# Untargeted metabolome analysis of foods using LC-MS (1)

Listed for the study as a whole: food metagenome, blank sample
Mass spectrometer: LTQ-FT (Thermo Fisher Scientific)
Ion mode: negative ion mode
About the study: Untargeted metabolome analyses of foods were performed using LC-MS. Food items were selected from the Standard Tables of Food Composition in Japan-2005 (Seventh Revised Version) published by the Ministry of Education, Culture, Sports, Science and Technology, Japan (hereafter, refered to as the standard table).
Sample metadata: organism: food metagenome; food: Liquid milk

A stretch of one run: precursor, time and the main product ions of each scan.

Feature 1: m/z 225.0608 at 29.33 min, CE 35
179.031: 100.0
207.087: 19.4
181.112: 5.2

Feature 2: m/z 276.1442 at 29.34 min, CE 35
232.094: 100.0
259.023: 68.7
257.967: 61.2
233.886: 37.6
233.112: 34.9
262.046: 29.1
246.077: 19.5
196.072: 17.7
187.953: 17.6
220.148: 13.2
228.254: 11.5
229.828: 11.5
247.940: 10.4
162.038: 8.3

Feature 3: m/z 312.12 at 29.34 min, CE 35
265.961: 100.0
224.186: 95.2
267.794: 73.8
295.048: 69.5
293.969: 40.6
269.094: 20.4
241.846: 11.8
218.966: 10.3
222.066: 9.6
269.990: 8.6
271.016: 7.4
220.040: 5.7
250.173: 4.3

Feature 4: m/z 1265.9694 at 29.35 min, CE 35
1106.057: 100.0
1082.653: 48.1
632.667: 45.0
1024.803: 17.0
372.393: 13.6
1006.210: 10.1

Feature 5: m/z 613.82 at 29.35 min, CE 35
583.764: 100.0
568.429: 67.9
566.860: 45.8
564.791: 45.3
382.227: 43.2
498.297: 40.1
382.937: 33.5
499.434: 32.5
524.266: 30.6
522.120: 29.0
518.449: 28.4
553.564: 26.0
596.607: 25.6
567.528: 23.8

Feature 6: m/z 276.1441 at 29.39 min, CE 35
257.899: 100.0
231.975: 67.7
230.002: 53.3
232.801: 34.1
131.011: 30.6
187.875: 27.2
258.854: 25.9
113.061: 18.2
247.138: 17.2
173.870: 14.0
246.048: 11.1
219.899: 10.5
144.098: 6.5
204.949: 6.0

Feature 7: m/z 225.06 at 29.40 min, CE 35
179.023: 100.0
207.102: 16.7
180.987: 5.4

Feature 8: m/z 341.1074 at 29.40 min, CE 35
294.999: 100.0
297.079: 55.6
323.128: 27.1
249.248: 21.7
254.912: 19.0
296.072: 18.5
212.210: 11.8
190.995: 9.6
179.219: 9.2
208.828: 8.5
200.999: 7.5
261.132: 6.8
285.031: 6.3
224.078: 4.7

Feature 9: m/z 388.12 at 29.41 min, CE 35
341.867: 100.0
160.875: 36.3
162.188: 28.2
369.281: 14.3
370.454: 11.0
343.346: 7.8
178.175: 5.9
352.048: 5.5
347.739: 4.5
345.173: 4.3
259.119: 4.0
331.853: 3.3

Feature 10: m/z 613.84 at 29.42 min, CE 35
528.188: 100.0
597.786: 64.6
233.059: 63.2
567.777: 56.2
577.354: 44.4
533.530: 37.3
595.908: 21.9
172.136: 18.2
211.933: 17.6
516.773: 11.2

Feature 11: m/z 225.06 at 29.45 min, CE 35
178.928: 100.0
207.060: 27.7

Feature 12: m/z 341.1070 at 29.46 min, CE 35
322.907: 100.0
295.201: 65.6
297.060: 63.9
179.071: 60.9
173.208: 18.1
296.236: 16.2
210.888: 15.9
244.848: 15.1
298.286: 15.0
233.912: 10.7
187.103: 9.6
305.088: 8.9
310.138: 8.4
279.027: 8.3

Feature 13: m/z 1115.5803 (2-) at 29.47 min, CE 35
1968.678: 100.0
1097.853: 12.9
985.173: 12.8
1058.775: 11.6
1515.804: 11.2
1098.623: 10.2
1085.632: 8.0
1971.935: 7.8
1058.015: 7.5
1971.008: 7.3
697.348: 6.4
679.460: 5.1
1086.285: 5.0
1049.656: 4.5

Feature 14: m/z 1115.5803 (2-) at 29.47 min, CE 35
1058.317: 100.0
1971.019: 59.6
1097.997: 59.1
985.334: 45.3
1094.775: 37.7
1515.787: 36.7
847.865: 32.5
697.254: 32.1
1098.739: 28.7
1049.238: 28.3
1037.755: 17.7
989.111: 13.3
1971.993: 13.0
1977.014: 12.6

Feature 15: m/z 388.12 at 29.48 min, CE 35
341.980: 100.0
160.965: 34.7
344.767: 20.1
231.231: 18.3
162.081: 17.0
179.019: 16.0
342.873: 14.8
369.702: 14.0
179.980: 13.6
113.143: 12.1
313.895: 11.7
332.901: 11.4
304.027: 10.9
288.051: 7.9

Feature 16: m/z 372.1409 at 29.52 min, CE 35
312.109: 100.0

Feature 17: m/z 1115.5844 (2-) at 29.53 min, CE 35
1058.411: 100.0
1097.990: 84.1
985.437: 80.6
1098.680: 54.1
1049.580: 48.7
1515.811: 45.4
1516.807: 38.7
856.783: 38.7
1971.927: 35.1
1970.970: 33.4
697.445: 31.3
1874.992: 29.2
1095.330: 26.9
937.003: 25.6

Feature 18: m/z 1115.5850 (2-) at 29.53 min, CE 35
1058.207: 100.0
1098.036: 96.3
1971.022: 49.4
1515.787: 39.5
1094.680: 32.2
985.055: 30.6
856.642: 30.0
936.736: 21.0
989.277: 17.2
1086.336: 14.1
1177.797: 14.1
1971.888: 13.7
697.579: 12.5
1058.854: 11.5

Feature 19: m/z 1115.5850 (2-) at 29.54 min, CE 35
1058.551: 100.0
1098.754: 75.4
1098.026: 57.9
1972.042: 42.6
1094.802: 40.6
1971.143: 38.3
985.348: 33.7
1973.191: 33.5
697.360: 29.9
1049.737: 22.6
1086.203: 21.2
1516.847: 21.1
986.095: 20.2
936.868: 19.0

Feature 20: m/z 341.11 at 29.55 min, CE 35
295.097: 100.0
297.043: 61.3
191.928: 27.8
323.256: 26.0
248.870: 25.5
268.944: 18.3
161.118: 16.2
328.015: 14.4
179.129: 13.8
258.776: 13.4
279.335: 12.4
240.070: 9.4
322.653: 9.0
162.825: 8.7

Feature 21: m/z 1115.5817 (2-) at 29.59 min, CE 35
1058.388: 100.0
1098.017: 71.8
1515.815: 54.2
1970.992: 51.2
1972.030: 43.2
985.698: 36.2
936.936: 31.9
1098.740: 31.4
1085.544: 30.2
1095.074: 25.5
697.474: 25.2
1516.821: 23.4
984.995: 22.9
989.390: 15.9

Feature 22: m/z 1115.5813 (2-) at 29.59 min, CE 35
1058.256: 100.0
1971.032: 82.1
985.133: 67.6
1098.469: 35.4
936.577: 32.7
1515.650: 32.3
1095.001: 25.4
1049.598: 21.9
1086.095: 21.5
856.505: 20.7
697.334: 18.7
1972.015: 17.1
582.445: 15.4
1084.471: 14.1

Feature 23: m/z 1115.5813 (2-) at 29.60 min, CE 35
1058.436: 100.0
1098.262: 79.8
985.325: 70.8
1099.281: 54.9
1516.634: 40.9
937.290: 39.9
1059.248: 35.3
1094.970: 35.2
1972.065: 35.0
1973.140: 33.7
1970.968: 29.8
697.565: 22.6
856.804: 21.1
1515.886: 19.9

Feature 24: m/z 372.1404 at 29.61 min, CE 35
312.208: 100.0

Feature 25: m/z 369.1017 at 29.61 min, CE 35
323.204: 100.0

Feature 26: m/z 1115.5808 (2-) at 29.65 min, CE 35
1098.930: 100.0
1058.132: 94.0
1971.983: 89.6
1058.897: 84.9
1095.023: 68.8
985.284: 62.5
1097.999: 53.8
1970.915: 44.4
1086.818: 35.4
1972.998: 34.8
847.793: 34.3
1085.998: 32.9
1515.589: 32.7
1516.776: 32.0

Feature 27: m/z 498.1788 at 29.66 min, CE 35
451.677: 100.0
452.375: 45.8
442.688: 33.6
220.089: 30.3
422.209: 19.2
363.886: 16.5
378.074: 11.7
453.023: 11.0
380.149: 9.8
460.064: 8.1
321.374: 7.3
392.025: 6.6
314.661: 5.7
143.023: 5.3

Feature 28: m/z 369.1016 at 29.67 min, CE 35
323.087: 100.0
350.965: 4.7

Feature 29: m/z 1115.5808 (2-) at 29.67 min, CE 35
1099.041: 100.0
1086.528: 61.8
985.744: 51.2
1058.805: 46.2
1038.069: 37.1
986.408: 35.8
1972.023: 32.1
1516.719: 29.2
1095.599: 28.4
1973.234: 26.0
1059.579: 24.0
697.528: 22.4
1094.354: 20.6
989.500: 20.2

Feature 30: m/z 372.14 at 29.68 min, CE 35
312.215: 100.0
328.102: 8.8
325.947: 4.6
184.963: 3.3

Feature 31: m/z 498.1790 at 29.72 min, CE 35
451.849: 100.0
352.071: 20.5
230.949: 12.8
454.278: 10.8
406.716: 10.4
396.083: 8.7
409.884: 8.2
318.315: 7.5
453.356: 7.2
488.428: 6.8
445.181: 5.6
450.935: 5.6
461.966: 4.1

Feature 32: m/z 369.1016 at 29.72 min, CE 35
323.223: 100.0

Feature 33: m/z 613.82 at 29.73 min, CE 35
570.631: 100.0
471.462: 88.6
291.991: 73.1
595.454: 71.8
567.160: 54.0
513.618: 42.2
510.323: 28.6
568.073: 28.2
478.144: 25.5
578.032: 19.6

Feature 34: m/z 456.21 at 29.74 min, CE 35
411.048: 100.0
142.911: 52.3
351.371: 42.3
439.032: 40.1
365.328: 34.8
410.328: 27.1
421.146: 26.0
350.206: 25.4
276.177: 24.3
340.198: 21.3
433.113: 19.1
415.957: 18.7
392.200: 15.8
358.245: 15.4

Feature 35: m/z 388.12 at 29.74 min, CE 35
342.183: 100.0
370.424: 28.6
263.888: 23.4
341.371: 21.0
241.130: 20.7
304.992: 12.3
355.314: 10.3
161.931: 9.6
330.275: 8.1
290.135: 7.9
146.174: 7.7
240.133: 6.8
256.312: 6.7
358.271: 6.5

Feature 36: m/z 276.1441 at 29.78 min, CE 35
257.933: 100.0
230.157: 55.6
195.913: 26.7
232.065: 21.1
243.195: 19.1
220.977: 15.8
220.093: 15.2
240.226: 11.4
169.912: 10.7
171.962: 10.5
247.891: 10.0
233.241: 7.7
174.141: 6.7
222.049: 5.7

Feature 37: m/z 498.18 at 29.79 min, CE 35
451.855: 100.0
419.924: 23.8
426.803: 16.2
478.896: 15.3
467.994: 14.5
480.759: 10.0
220.059: 9.0
436.929: 8.5
366.083: 7.3
412.502: 7.3
455.024: 6.4

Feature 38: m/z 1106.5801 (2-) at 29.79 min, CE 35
1997.660: 100.0
1058.365: 29.3
1992.697: 29.2
985.309: 9.8
1049.715: 6.1
848.169: 5.5
799.077: 3.4
1971.899: 3.3

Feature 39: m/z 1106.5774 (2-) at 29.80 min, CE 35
1058.076: 100.0
1085.947: 43.9
1997.413: 42.3
985.215: 35.0
1971.032: 27.8
1050.306: 25.7
1040.570: 25.0
936.814: 20.8
1515.728: 16.9
1049.688: 11.4
1875.199: 10.9
1874.147: 10.9
1355.851: 10.4
735.006: 10.3

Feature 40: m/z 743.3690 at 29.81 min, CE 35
498.398: 100.0
628.368: 85.3
401.229: 67.4
725.374: 50.9
610.511: 34.0
584.583: 33.6
646.100: 19.0
733.815: 16.1
677.785: 14.3
696.922: 14.3
516.552: 13.3
567.630: 11.4
723.862: 10.3
387.293: 10.2

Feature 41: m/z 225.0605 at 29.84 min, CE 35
179.029: 100.0
207.116: 19.6
209.176: 3.4

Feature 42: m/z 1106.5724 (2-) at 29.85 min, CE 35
1058.335: 100.0
1049.660: 28.9
936.981: 21.9
985.247: 19.9
1971.306: 19.8
1085.941: 13.9
880.268: 12.0
800.017: 10.2
847.813: 9.9
680.438: 9.3
799.113: 9.2
1043.128: 8.1
1452.808: 7.6
1516.968: 7.6

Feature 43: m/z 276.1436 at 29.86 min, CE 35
231.991: 100.0
257.880: 60.3
239.931: 31.2
238.800: 22.9
230.079: 21.1
208.956: 16.6
133.054: 16.3
170.047: 15.4
227.794: 13.6
261.000: 12.1
150.074: 12.1
196.105: 10.6
186.238: 10.6
229.206: 9.8

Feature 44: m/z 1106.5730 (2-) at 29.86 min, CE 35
1058.141: 100.0
1086.089: 65.4
1515.725: 53.6
985.329: 51.4
1970.953: 45.8
1049.198: 41.0
848.026: 27.4
1037.420: 25.6
1049.849: 18.8
1971.754: 14.4
1040.577: 13.3
887.125: 11.1
976.531: 10.8
1924.078: 9.6

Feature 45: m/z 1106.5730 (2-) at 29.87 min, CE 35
1058.391: 100.0
1059.230: 36.0
985.208: 32.8
1516.881: 28.5
986.085: 24.1
847.740: 20.6
1049.793: 20.4
980.900: 12.2
936.713: 12.1
1085.834: 9.7
1515.887: 9.4
1090.095: 8.9
1086.631: 8.2
679.471: 8.1

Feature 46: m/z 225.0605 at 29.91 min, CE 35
179.010: 100.0
207.025: 19.7
181.143: 10.3
144.981: 4.0

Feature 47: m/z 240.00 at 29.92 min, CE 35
159.957: 100.0
196.051: 3.2

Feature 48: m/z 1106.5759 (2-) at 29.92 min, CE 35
1058.388: 100.0
1998.872: 93.6
1049.359: 38.6
985.371: 23.2
936.996: 13.9
848.045: 13.6
1970.776: 13.3
1050.271: 11.8
1972.077: 11.8
1087.133: 11.0
679.485: 10.6
1037.562: 9.0
1516.774: 8.8
1059.477: 8.5

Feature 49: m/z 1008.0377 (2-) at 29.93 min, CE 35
862.145: 100.0
911.941: 55.9
923.871: 55.9
1985.223: 50.7
1003.210: 40.6
1293.875: 40.6
1912.017: 35.5
1995.698: 35.4
971.365: 34.1
1515.065: 23.9
949.557: 21.7
1943.875: 9.5
1954.049: 8.6

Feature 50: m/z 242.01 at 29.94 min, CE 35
162.055: 100.0
159.935: 9.3
79.928: 4.9
224.017: 3.0
198.020: 3.0

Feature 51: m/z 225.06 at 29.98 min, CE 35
179.045: 100.0
207.057: 17.5
181.012: 9.1
144.907: 4.6

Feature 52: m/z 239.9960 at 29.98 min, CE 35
159.983: 100.0

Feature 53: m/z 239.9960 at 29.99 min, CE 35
162.064: 100.0
160.014: 5.7

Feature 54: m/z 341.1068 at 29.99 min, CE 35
283.768: 100.0
296.895: 83.4
322.876: 54.5
294.869: 51.3
125.098: 34.5
281.130: 31.3
282.988: 27.6
248.913: 20.1
312.740: 18.9
304.949: 18.9
201.812: 18.1
266.853: 18.1
265.179: 14.2
202.999: 12.6

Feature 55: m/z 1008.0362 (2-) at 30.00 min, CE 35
1981.400: 100.0
1946.252: 29.0
458.432: 23.2
1946.977: 21.3
555.479: 19.9
681.167: 15.0
909.699: 14.4
660.996: 13.6
1998.186: 13.0
1081.036: 12.5
1974.397: 9.6
990.577: 8.6
875.739: 8.1
1661.843: 7.2

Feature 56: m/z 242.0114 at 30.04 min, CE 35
162.035: 100.0
160.099: 5.4

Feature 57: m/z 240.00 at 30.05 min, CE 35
160.065: 100.0
195.754: 3.6

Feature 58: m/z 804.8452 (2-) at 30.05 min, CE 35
779.314: 100.0
787.952: 73.7
650.498: 53.4
788.562: 50.1
1301.706: 35.1
676.612: 31.1
624.783: 29.5
787.153: 26.3
659.784: 24.5
796.031: 21.4
731.848: 18.2
685.041: 17.8
667.795: 13.2
256.178: 11.6

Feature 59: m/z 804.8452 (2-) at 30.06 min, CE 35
787.890: 100.0
788.633: 75.9
779.136: 61.4
796.188: 57.9
625.452: 16.6
779.873: 16.1
676.612: 15.8
784.214: 14.9
650.556: 14.8
1301.598: 13.8
1302.426: 13.3
624.786: 13.1
677.377: 12.6
1232.737: 10.6

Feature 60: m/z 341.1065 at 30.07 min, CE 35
296.925: 100.0
295.014: 86.8
322.726: 55.8
178.950: 35.0
313.321: 22.4
302.959: 16.4
240.009: 15.1
292.904: 13.5
251.100: 10.7
142.945: 9.0
201.116: 8.9
227.147: 8.4
304.850: 7.9
323.999: 7.8

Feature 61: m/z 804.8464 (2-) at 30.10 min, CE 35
787.817: 100.0
788.572: 36.5
650.719: 23.0
779.480: 21.2
796.083: 17.8
778.831: 16.9
786.856: 12.7
659.551: 12.3
676.348: 10.7
767.077: 9.8
624.949: 9.4
784.377: 8.3
546.519: 6.9
1233.556: 6.3

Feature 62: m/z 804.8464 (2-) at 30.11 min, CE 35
788.241: 100.0
779.167: 40.3
796.168: 39.7
625.111: 28.3
789.123: 26.3
1301.590: 25.3
787.307: 23.1
731.962: 22.7
676.401: 16.8
677.279: 12.8
780.062: 12.1
256.279: 10.7
650.620: 9.9
784.322: 8.6

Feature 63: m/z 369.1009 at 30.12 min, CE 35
323.116: 100.0

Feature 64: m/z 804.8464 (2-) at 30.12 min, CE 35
788.619: 100.0
787.849: 61.7
779.275: 54.3
796.139: 22.7
677.559: 22.4
1302.530: 22.2
625.550: 18.1
774.631: 16.9
780.209: 16.3
650.779: 16.0
624.948: 13.9
785.176: 12.2
796.808: 10.9
676.405: 9.9

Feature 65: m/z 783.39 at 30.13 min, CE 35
753.504: 100.0
696.504: 32.7
383.306: 20.6
765.412: 19.8
678.416: 16.9
721.476: 5.1
615.400: 4.4
454.248: 4.3
544.534: 4.2
735.563: 4.2

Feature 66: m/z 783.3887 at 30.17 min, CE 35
753.540: 100.0
696.519: 52.1
383.352: 29.0
678.451: 24.0
765.452: 16.5
550.268: 6.6
721.402: 6.1
544.390: 4.9
454.288: 3.8

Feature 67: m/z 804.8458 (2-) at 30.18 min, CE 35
788.599: 100.0
787.875: 83.3
779.264: 82.3
650.508: 49.0
1301.610: 34.7
1284.652: 33.4
796.664: 33.0
795.993: 25.1
1283.822: 25.1
676.352: 23.6
677.016: 21.4
786.772: 16.8
624.942: 16.4
732.494: 15.5

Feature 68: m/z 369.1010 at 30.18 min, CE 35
323.120: 100.0

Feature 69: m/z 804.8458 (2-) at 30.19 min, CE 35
788.149: 100.0
779.349: 73.6
796.336: 57.6
650.755: 31.8
788.910: 23.4
786.930: 20.4
676.504: 14.6
256.305: 14.0
740.703: 11.7
761.033: 10.5
677.307: 10.3
784.249: 9.7
732.037: 9.6
1302.519: 9.4

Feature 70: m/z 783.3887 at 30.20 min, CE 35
754.520: 100.0
753.581: 90.7
697.434: 55.8
766.509: 49.4
696.427: 39.2
383.303: 32.1
679.461: 21.6
678.475: 14.9
384.257: 13.8
765.495: 13.8
455.347: 6.9
722.165: 6.6
551.494: 5.0
572.077: 4.5

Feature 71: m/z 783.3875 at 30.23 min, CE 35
753.429: 100.0
696.495: 53.5
383.351: 23.8
765.456: 18.0
678.442: 17.8
550.360: 4.6

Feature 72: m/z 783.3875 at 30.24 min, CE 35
754.533: 100.0
753.488: 50.1
697.495: 46.0
696.462: 38.3
383.192: 23.3
766.491: 20.5
678.453: 14.7
384.245: 12.9
765.373: 12.3
679.224: 12.2
722.645: 6.9
255.225: 6.5
616.304: 6.3
550.044: 5.6

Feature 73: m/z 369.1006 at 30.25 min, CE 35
323.141: 100.0
350.926: 3.2

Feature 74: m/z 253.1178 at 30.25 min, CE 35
123.932: 100.0
223.099: 44.9
206.961: 36.9
93.950: 19.1
127.990: 12.3
234.962: 5.4
209.159: 3.8

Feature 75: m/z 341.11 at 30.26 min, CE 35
297.046: 100.0
295.100: 55.3
322.992: 29.1
239.945: 21.8
249.153: 19.9
324.217: 18.8
257.210: 18.5
191.129: 15.2
198.830: 11.9
229.046: 8.8
251.306: 8.1
283.218: 8.1
232.976: 5.7
305.341: 5.4

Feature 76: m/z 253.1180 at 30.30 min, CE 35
124.025: 100.0
223.140: 49.9
207.050: 40.3
93.955: 16.1
127.932: 10.7
209.097: 4.3
235.121: 3.4

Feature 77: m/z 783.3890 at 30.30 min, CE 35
754.535: 100.0
753.523: 72.7
696.457: 59.0
383.381: 39.5
697.549: 27.6
678.486: 22.3
765.277: 15.6
766.596: 15.0
679.380: 11.3
384.305: 9.4
721.468: 8.7
544.503: 5.5
327.378: 5.3
436.899: 4.7

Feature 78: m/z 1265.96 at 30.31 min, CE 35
1247.403: 100.0
1106.146: 33.6
1070.703: 27.2
1082.913: 14.8

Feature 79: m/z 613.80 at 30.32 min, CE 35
453.228: 100.0
462.121: 60.7
526.183: 54.9
605.115: 48.4
550.088: 39.0
567.627: 33.8
529.701: 19.3

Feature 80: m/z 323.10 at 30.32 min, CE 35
277.063: 100.0
305.189: 43.1
279.180: 40.1
232.856: 38.3
285.195: 25.6
161.125: 23.1
179.127: 22.1
287.857: 20.5
142.973: 14.9
267.984: 12.1
100.901: 11.9
260.817: 10.0
235.077: 9.3
293.124: 9.3

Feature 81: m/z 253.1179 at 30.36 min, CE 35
124.038: 100.0
223.107: 72.5
207.025: 36.6
93.982: 8.8
128.018: 8.4
208.998: 5.1

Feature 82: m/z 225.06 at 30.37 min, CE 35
178.953: 100.0
206.871: 18.8
180.867: 4.3
161.051: 3.0

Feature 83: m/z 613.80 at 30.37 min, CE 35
577.071: 100.0
481.921: 75.1
566.721: 74.4
523.534: 51.4
595.559: 48.5
565.373: 47.8
584.768: 45.5
571.052: 42.1
549.357: 39.6
534.202: 36.0
541.234: 28.4
414.098: 27.9
552.138: 27.9
567.910: 21.3

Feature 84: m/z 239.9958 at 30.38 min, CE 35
160.991: 100.0
196.889: 13.0
160.136: 11.4
151.015: 11.1
223.037: 10.8
194.937: 7.7
162.038: 4.9
181.054: 4.8

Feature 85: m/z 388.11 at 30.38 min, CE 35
241.980: 100.0
342.093: 56.7
161.864: 38.4
160.996: 26.2
341.261: 17.4
300.272: 16.3
359.839: 14.5
344.294: 13.3
346.205: 9.2
315.081: 7.9
289.110: 7.4
256.020: 6.8
340.062: 6.4
370.160: 5.5

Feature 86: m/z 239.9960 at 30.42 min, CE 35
159.947: 100.0

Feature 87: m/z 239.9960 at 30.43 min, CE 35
162.048: 100.0
159.992: 14.8

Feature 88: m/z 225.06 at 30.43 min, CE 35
178.961: 100.0
207.084: 33.7
143.011: 3.4

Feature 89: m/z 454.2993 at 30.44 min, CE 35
144.069: 100.0
339.198: 97.9
194.193: 50.9
410.364: 48.7
223.058: 22.4
238.168: 19.7
407.897: 19.0
445.892: 16.5
384.974: 12.3
435.865: 11.2
437.378: 10.3
439.987: 9.1
370.003: 7.9
263.919: 6.3

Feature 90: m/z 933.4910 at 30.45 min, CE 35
915.550: 100.0
559.545: 13.5
816.518: 13.3
804.505: 5.6
897.821: 5.2
431.267: 3.7
355.425: 3.7

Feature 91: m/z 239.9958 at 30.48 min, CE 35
159.966: 100.0
